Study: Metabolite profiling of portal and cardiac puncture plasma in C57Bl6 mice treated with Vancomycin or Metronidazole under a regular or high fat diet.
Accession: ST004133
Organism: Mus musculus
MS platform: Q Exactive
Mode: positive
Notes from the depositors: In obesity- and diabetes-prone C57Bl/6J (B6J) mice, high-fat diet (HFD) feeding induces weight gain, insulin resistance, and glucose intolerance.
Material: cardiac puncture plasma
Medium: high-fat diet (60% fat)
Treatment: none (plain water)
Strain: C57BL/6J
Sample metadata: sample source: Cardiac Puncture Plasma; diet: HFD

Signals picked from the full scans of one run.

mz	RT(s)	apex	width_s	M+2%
399.305	393	7.9e5	3	-
140.999	393	3.0e5	5	-
240.179	393	1.9e5	6	-
135.101	393	1.7e5	6	-
102.127	393	1.3e6	2	-
394.182	393	6.1e5	6	-
200.073	393	4.8e5	3	-
357.345	393	2.0e5	3	-
201.068	394	2.5e5	3	-
158.153	394	2.0e5	3	-
289.044	394	4.8e5	3	47
86.071	394	3.1e5	3	-
790.565	395	2.2e6	2	-
520.330	395	9.8e5	4	7
115.062	395	6.4e5	3	-
160.132	395	6.3e5	3	-
456.402	395	3.3e5	2	-
489.222	395	1.8e5	2	-
790.602	395	8.3e5	3	10
249.105	395	8.2e5	3	-
604.350	395	8.5e5	5	8
354.182	395	6.9e5	3	-
454.386	396	5.1e5	2	-
286.128	396	1.6e5	2	-
415.300	396	4.1e5	3	-
280.073	396	3.4e5	3	-
259.103	396	2.2e5	3	-
340.282	396	1.6e5	2	-
115.069	396	1.2e6	2	-
86.948	397	2.2e5	1	-
89.616	397	2.4e5	2	-
86.948	398	1.4e6	1	-
448.339	398	2.3e5	3	-
87.060	398	9.0e5	1	-
89.615	398	1.7e5	3	-
427.386	398	2.1e5	3	-
796.576	398	2.5e6	4	-
792.582	399	1.5e6	4	-
146.059	399	1.7e5	3	-
87.173	399	4.3e5	1	-
146.091	399	2.3e5	4	-
159.091	399	4.6e5	3	-
792.545	399	3.1e5	3	-
796.612	399	1.1e6	4	14
87.171	399	4.5e5	1	-
87.060	400	2.4e6	3	-
87.396	400	6.1e5	1	-
227.077	400	1.9e5	3	-
428.371	400	1.5e6	3	-
778.531	400	5.0e5	3	-
195.638	400	4.7e5	2	-
195.889	400	2.1e5	2	-
157.075	400	2.1e5	4	-
87.396	400	2.5e6	2	-
87.507	400	7.2e5	1	-
798.588	400	5.7e5	4	-
234.068	401	2.0e6	3	4
799.596	401	2.6e5	2	-
87.174	402	1.8e6	3	-
87.619	402	5.6e5	2	-
117.065	402	3.0e5	3	-
87.172	402	1.1e6	2	-
742.570	402	5.8e5	3	-
301.119	402	1.9e5	3	-
160.146	402	1.6e5	6	-
196.646	402	6.8e5	3	-
87.620	402	5.7e5	2	-
196.897	402	2.6e5	3	-
87.733	402	2.2e5	2	-
87.622	402	5.2e5	4	-
754.531	402	5.0e5	3	-
380.253	402	1.6e5	2	-
84.393	403	1.1e6	1	-
771.600	403	2.8e5	3	-
399.355	403	1.7e5	2	-
209.091	403	3.2e5	3	-
770.561	403	9.0e5	4	-
87.733	403	2.5e5	1	-
773.616	404	2.6e5	4	-
84.507	404	1.6e6	2	-
424.339	404	1.1e6	4	-
84.059	404	2.5e5	5	-
755.535	405	1.9e5	3	-
84.730	405	2.0e5	2	-
84.507	405	2.1e6	1	-
84.619	405	1.0e6	5	-
189.639	405	8.8e5	5	-
184.072	405	1.4e6	13	-
189.889	405	3.1e5	5	-
401.342	406	7.9e5	3	-
84.617	406	5.6e5	5	-
770.054	406	2.6e5	3	-
270.216	406	2.2e5	3	-
84.507	406	2.0e6	2	-
744.584	406	1.9e6	3	-
746.562	406	1.2e6	4	-
774.628	406	2.8e5	5	-
781.044	406	2.2e5	3	-
744.547	407	1.9e6	4	-
769.551	407	2.7e5	4	-
776.607	407	2.7e5	2	-
422.323	407	2.1e5	2	-
730.532	407	2.6e6	3	-
398.323	407	1.2e6	3	-
748.576	407	7.7e5	3	18
564.355	407	7.3e5	3	-
81.393	407	2.7e5	3	-
84.731	407	2.4e5	2	-
776.570	407	1.7e5	1	-
81.615	408	7.6e5	3	-
87.398	408	5.2e5	3	-
81.728	408	5.0e5	2	-
774.556	408	3.6e5	6	-
81.727	408	2.9e5	3	-
102.127	408	1.5e6	2	-
81.617	408	1.2e6	3	-
174.135	408	8.6e5	1	-
718.568	408	8.0e5	3	-
206.091	408	6.0e5	3	-
721.550	408	3.2e5	3	-
234.097	408	4.8e5	3	-
704.516	408	2.1e5	3	-
158.091	409	2.0e6	4	-
232.081	409	3.8e5	3	-
228.073	409	3.6e5	3	-
88.075	409	3.5e5	3	-
768.580	409	2.1e5	3	-
720.547	409	7.3e5	3	-
720.583	409	2.0e6	4	12
648.375	409	1.4e6	4	8
128.130	409	9.9e5	1	-
371.324	409	4.3e5	3	-
114.065	409	1.9e5	11	-
769.044	409	1.7e5	2	-
246.077	409	1.7e5	10	-
706.532	409	2.0e6	4	11
102.127	409	1.9e6	1	-
254.063	409	2.0e5	3	-
193.096	410	1.6e6	3	-
347.139	410	5.9e5	3	-
176.069	410	5.8e5	3	-
309.178	410	3.3e5	8	-
728.514	410	1.8e5	4	-
191.080	410	1.8e6	3	-
301.282	410	6.2e5	3	-
396.308	410	4.6e5	3	-
272.206	410	4.1e5	3	-
653.330	410	2.3e5	4	-
768.542	410	2.1e5	4	-
393.306	410	3.4e5	2	-
213.062	410	1.1e6	4	-
149.059	410	6.4e5	3	-
118.064	410	2.7e5	10	-
369.121	410	2.1e5	4	-
250.178	410	1.9e5	4	93
394.292	410	1.8e5	4	-
144.981	411	1.3e6	4	53
221.091	411	6.8e5	3	-
131.048	411	3.5e5	3	-
190.085	411	2.8e5	3	-
103.053	411	1.7e5	2	-
352.068	411	1.7e5	4	-
167.083	411	2.4e5	3	-
210.049	412	1.6e6	3	-
127.124	412	1.1e6	2	-
140.999	412	2.7e5	8	-
157.109	412	2.1e5	4	-
218.099	412	1.1e6	4	-
776.572	412	3.4e5	4	22
151.096	412	3.2e5	33	-
172.123	412	1.8e5	3	-
370.292	412	1.1e6	3	-
130.158	412	4.3e5	5	-
162.075	412	1.8e5	9	-
372.308	413	1.1e6	3	2
101.070	413	7.5e5	6	-
126.054	413	1.6e5	8	-
88.111	413	3.1e5	4	-
171.148	413	9.7e5	5	-
144.065	413	1.7e5	7	-
347.147	414	9.8e5	3	-
369.129	414	3.0e5	2	-
101.070	414	8.8e5	5	-
128.081	415	6.4e5	2	28
130.097	415	6.4e5	4	-
83.060	415	3.2e5	10	-
80.024	415	2.0e5	13	-
87.055	415	1.7e5	7	-
173.077	415	4.2e5	4	-
145.169	415	2.4e5	10	-
286.221	415	3.4e5	4	-
139.122	415	2.5e5	11	-
239.147	415	1.9e5	11	-
124.086	416	3.4e5	10	-
146.164	416	2.6e5	5	-
158.153	416	7.9e5	3	-
368.276	416	2.9e5	4	-
155.009	416	3.1e5	3	-
72.080	417	2.1e6	1	-
347.296	417	4.7e5	2	-
